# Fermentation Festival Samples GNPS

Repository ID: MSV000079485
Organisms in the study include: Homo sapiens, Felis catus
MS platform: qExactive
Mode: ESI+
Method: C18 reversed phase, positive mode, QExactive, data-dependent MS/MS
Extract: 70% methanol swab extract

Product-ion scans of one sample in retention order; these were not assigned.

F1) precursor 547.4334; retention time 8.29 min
strong (>30%): 319.2236 547.4343
medium (5-30%): 263.1623 291.1928
weak (<5%): 123.1171 188.9547 352.3072 422.9748

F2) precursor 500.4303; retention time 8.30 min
strong (>30%): 125.0598 143.0702
medium (5-30%): 109.1014 111.1172 115.0756 123.1170
weak (<5%): 113.0598 125.1328 137.1325 151.1479 447.3455

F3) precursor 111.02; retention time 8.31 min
strong (>30%): 102.9562

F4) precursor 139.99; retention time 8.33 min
strong (>30%): 116.9720
medium (5-30%): 122.0714
weak (<5%): 139.9879

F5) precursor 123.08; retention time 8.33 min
strong (>30%): 123.0801 123.0918
medium (5-30%): 123.0665 123.1169

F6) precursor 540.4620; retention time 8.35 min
strong (>30%): 101.0600 113.0599 133.1011 175.1116 193.1221 211.1325
medium (5-30%): 105.0703 107.0857 119.0856 125.0598 129.0545 131.0855 138.0913 147.1166 151.1115 157.1010 165.1270 447.3471
weak (<5%): 111.0807 121.1015 127.0755 149.0960 156.1020 227.2005 522.4537

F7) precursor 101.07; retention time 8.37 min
strong (>30%): 101.0349 101.0713 101.1077
medium (5-30%): 101.0792

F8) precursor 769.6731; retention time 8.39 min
strong (>30%): 214.9854 229.0011 385.3457
medium (5-30%): 109.0651 197.0111 198.9909 213.0067 230.9806 232.9959 247.0116 367.3362 411.3605 485.2870 489.3213
weak (<5%): 109.1014 133.1007 210.9896 241.1935 248.9905 267.0905 281.1047 435.2740 447.3470 469.2761 513.3177

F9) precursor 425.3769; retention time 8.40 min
strong (>30%): 109.1014 121.1012 147.1167 189.1640 425.3761
medium (5-30%): 107.0858 111.1173 123.1172 133.1007 135.1170 137.1325 149.1324 161.1326 163.1479 175.1480 191.1782 201.1633 203.1783 205.1940 215.1780 217.1946 243.2106 255.2095 269.2249 271.2391 365.1930 407.3665 410.3499

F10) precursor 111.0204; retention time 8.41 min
strong (>30%): 102.9566
medium (5-30%): 106.0153

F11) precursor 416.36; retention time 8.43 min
strong (>30%): 150.0674 151.0752 191.1064 416.3642
medium (5-30%): 152.0831 164.0831
weak (<5%): 177.0908 205.1228 373.3091

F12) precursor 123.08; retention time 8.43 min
strong (>30%): 123.0798 123.0917
medium (5-30%): 123.0678 123.1167

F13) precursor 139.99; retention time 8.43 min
strong (>30%): 116.9720 122.0714
weak (<5%): 111.0921 123.0550 123.0916 139.9878

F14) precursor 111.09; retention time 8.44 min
strong (>30%): 111.0918
weak (<5%): 102.9564

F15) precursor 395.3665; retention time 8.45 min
strong (>30%): 133.1012 145.1010 147.1167 159.1167 173.1321 395.3679
medium (5-30%): 105.0701 107.0857 109.1015 111.1171 117.0699 119.0855 121.1012 123.1169 131.0858 135.1168 137.1324 149.1323 157.1013 161.1323 185.1325 187.1470 189.1642 199.1478 201.1639 213.1633 241.1946 255.2100

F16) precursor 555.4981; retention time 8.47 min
strong (>30%): 105.0702 109.1013 111.1170 119.0857 121.1011 123.1168 133.1011 141.1272 147.1169 151.1117 161.1323 163.1478 175.1476 245.2260 253.2526 263.2364
medium (5-30%): 107.0860 125.1327 135.1161 137.0960 137.1322 149.1320 151.1479 165.1272 179.1431 189.1634 193.1586 299.2571

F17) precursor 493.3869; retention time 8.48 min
strong (>30%): 381.2604 493.3854
medium (5-30%): 269.1353

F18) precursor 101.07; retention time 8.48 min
strong (>30%): 101.0349 101.0713 101.1076

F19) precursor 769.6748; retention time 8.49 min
strong (>30%): 214.9854 229.0011
medium (5-30%): 197.0115 198.9904 213.0064 230.9801 232.9963 247.0116 248.9907 485.2904
weak (<5%): 231.0167 267.0893 281.1055 283.0837 297.0997 411.3603 435.2776

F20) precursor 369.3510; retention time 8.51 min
strong (>30%): 109.1014 121.1012 133.1011 135.1167 147.1167 149.1324 161.1323 175.1479 369.3510
medium (5-30%): 105.0702 107.0858 111.1170 119.0855 123.1170 163.1480 187.1484 189.1639 201.1633 203.1789 215.1792 217.1947 229.1951 233.2254 243.2104 257.2259 259.2415 273.2567 287.2729

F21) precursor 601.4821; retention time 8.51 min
strong (>30%): 319.2237 601.4736
medium (5-30%): 214.9846 229.0007 321.2396
weak (<5%): 197.0108 213.0050 247.0132 317.1680 445.3615

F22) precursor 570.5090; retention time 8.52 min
strong (>30%): 183.1378 279.2315
medium (5-30%): 109.1014 121.1013 123.1169 135.1166 141.1273 153.1272 169.1221 169.1585 233.2259 243.2103 251.2365 261.2211
weak (<5%): 107.0858 125.0964 127.1117 137.0965 137.1322 139.1115 147.1166 149.1323 151.1477 161.1323 173.1319 181.1220 447.3470

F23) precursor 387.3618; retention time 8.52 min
strong (>30%): 107.0858 109.1014 121.1012 123.1168 133.1012 135.1167 147.1166 149.1323 161.1323 175.1479 189.1637 201.1635 243.2103 369.3510
medium (5-30%): 105.0703 111.1170 119.0855 125.1328 137.1324 163.1481 187.1482 203.1791 215.1792 217.1945 219.2106 229.1948 259.2417 273.2574

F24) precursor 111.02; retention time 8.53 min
strong (>30%): 111.0919
medium (5-30%): 111.0745
weak (<5%): 110.0716 111.0444 111.0564 111.0676

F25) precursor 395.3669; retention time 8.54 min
strong (>30%): 109.1014 133.1011 145.1010 147.1166 159.1168 395.3671
medium (5-30%): 105.0701 107.0859 111.1167 117.0700 119.0858 121.1014 123.1169 131.0854 135.1164 137.1323 149.1319 157.1012 161.1320 173.1321 175.1478 185.1324 187.1479 189.1634 199.1484 213.1637 241.1949 255.2108

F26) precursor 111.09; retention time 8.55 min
strong (>30%): 111.0919
weak (<5%): 110.0715 111.0443 111.0553 111.0677

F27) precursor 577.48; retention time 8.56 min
strong (>30%): 227.2002 228.2036 321.2393 577.4796
weak (<5%): 195.0983 319.2246 320.2277

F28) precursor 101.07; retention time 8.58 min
strong (>30%): 101.0349 101.0713 101.1076
medium (5-30%): 101.0793

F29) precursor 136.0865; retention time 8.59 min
strong (>30%): 109.0762 136.0867
medium (5-30%): 119.0606
weak (<5%): 109.0111

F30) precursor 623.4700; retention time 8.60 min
strong (>30%): 211.0938 254.2838 255.2876 282.3147 283.3181 493.5526
medium (5-30%): 228.2020 397.2896 411.3585 492.5476 495.5706 511.5571
weak (<5%): 124.9921 227.1989 229.2046 296.3292 297.7595 455.9546 510.5600

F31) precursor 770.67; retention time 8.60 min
strong (>30%): 214.9855 229.0011 230.0009 262.2524
medium (5-30%): 197.0119 198.0103 198.9902 213.0063 214.0070 215.9853 230.9802 232.9959 247.0116 248.0122 248.9906 250.2525 280.2628 770.6805
weak (<5%): 107.0855 135.1166 199.9898 210.9905 233.9954 267.0883 436.2790 485.2860 486.2907 572.5338

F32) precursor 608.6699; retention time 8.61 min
strong (>30%): 282.3150 520.5807
medium (5-30%): 268.2994 538.5909
weak (<5%): 296.3301

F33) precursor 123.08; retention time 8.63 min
strong (>30%): 123.0795 123.0917
medium (5-30%): 123.0673
weak (<5%): 123.1171

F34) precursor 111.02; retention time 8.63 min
strong (>30%): 111.0918
weak (<5%): 110.0714 111.0441 111.0553 111.0674

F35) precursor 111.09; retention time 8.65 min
strong (>30%): 111.0919
weak (<5%): 110.0716 111.0555 111.0678

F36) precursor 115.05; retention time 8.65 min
strong (>30%): 115.0501 115.0949
medium (5-30%): 115.0868 115.1234

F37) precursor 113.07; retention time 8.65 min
strong (>30%): 113.0712 113.0901 113.1075
medium (5-30%): 113.0597 113.0837

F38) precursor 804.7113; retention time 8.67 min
strong (>30%): 213.0061 229.0012 769.6722
medium (5-30%): 197.0119 198.9904 214.9853 230.9809 232.9962 247.0114 267.0896 281.1048 283.0838 297.0990 435.2789
weak (<5%): 248.9904 299.0804 447.3462

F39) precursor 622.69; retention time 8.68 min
strong (>30%): 254.2838 282.3149 492.5495
medium (5-30%): 209.1144 210.1179 268.3002 296.3316 464.5168 494.5640 510.5593
weak (<5%): 240.2679 468.5124 520.5844

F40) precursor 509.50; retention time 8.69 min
strong (>30%): 254.2474 282.2787
medium (5-30%): 226.2152 253.2631 271.2744 281.2944 299.3058 310.3100
weak (<5%): 282.2474 318.7821

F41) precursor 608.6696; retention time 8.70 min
strong (>30%): 282.3150 520.5809
medium (5-30%): 538.5914
weak (<5%): 268.2997 296.3305

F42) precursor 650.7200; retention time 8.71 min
strong (>30%): 282.3151 520.5812
medium (5-30%): 268.2988 492.5497 522.5966 538.5914
weak (<5%): 117.0913 496.5454

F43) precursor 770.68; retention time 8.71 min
strong (>30%): 213.0063 214.9855 229.0010 230.0012
medium (5-30%): 197.0112 198.0121 198.9913 214.0059 215.9854 230.9801 232.9953 233.9964 247.0111 248.0123 248.9915 262.2525 283.0838 486.2888 770.6708
weak (<5%): 199.9898 210.9907 231.9797 267.0903 268.0907 281.1054 436.2779 485.2858

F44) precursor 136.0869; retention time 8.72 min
strong (>30%): 136.0867
medium (5-30%): 109.0763 119.0604
weak (<5%): 106.1328 107.0606 121.0632

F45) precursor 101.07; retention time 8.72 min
strong (>30%): 101.0349 101.0713 101.1076
medium (5-30%): 101.0609 101.0792

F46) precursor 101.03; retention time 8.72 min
strong (>30%): 101.0348 101.0713 101.1077
medium (5-30%): 101.0612 101.0791

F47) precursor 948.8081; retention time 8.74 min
strong (>30%): 229.0014 601.4848 769.6747
medium (5-30%): 197.0118 213.0059 214.9852 232.9960 240.9830 247.0122 254.9623 254.9989 267.0885 268.9773 270.9933 281.1052 283.0847 297.1001 299.0762 325.0760 339.0926 435.2785 449.2939 493.2659
weak (<5%): 198.9899 230.9798 256.9782 274.9892 577.3572

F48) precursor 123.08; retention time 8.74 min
strong (>30%): 123.0795 123.0918
medium (5-30%): 123.0666 123.1164
weak (<5%): 123.1659

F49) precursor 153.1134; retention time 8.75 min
strong (>30%): 112.0871 136.0869 153.1133
medium (5-30%): 110.0715 111.0800 111.0919
weak (<5%): 107.0858 109.0762 111.0442 117.9595 126.1026 135.1167 135.9700

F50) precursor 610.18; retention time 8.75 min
strong (>30%): 239.0946 282.3151 283.3184 285.0092 299.0611 355.0693 521.5846
medium (5-30%): 149.0447 167.0551 221.0836 225.0419 268.9780 303.0189 344.9767 373.0815 400.9857 415.0373 418.9942 520.5785 522.5846 539.5922
weak (<5%): 281.0504 284.3219

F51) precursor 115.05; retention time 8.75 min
strong (>30%): 115.0501 115.0949
medium (5-30%): 115.0869 115.1230
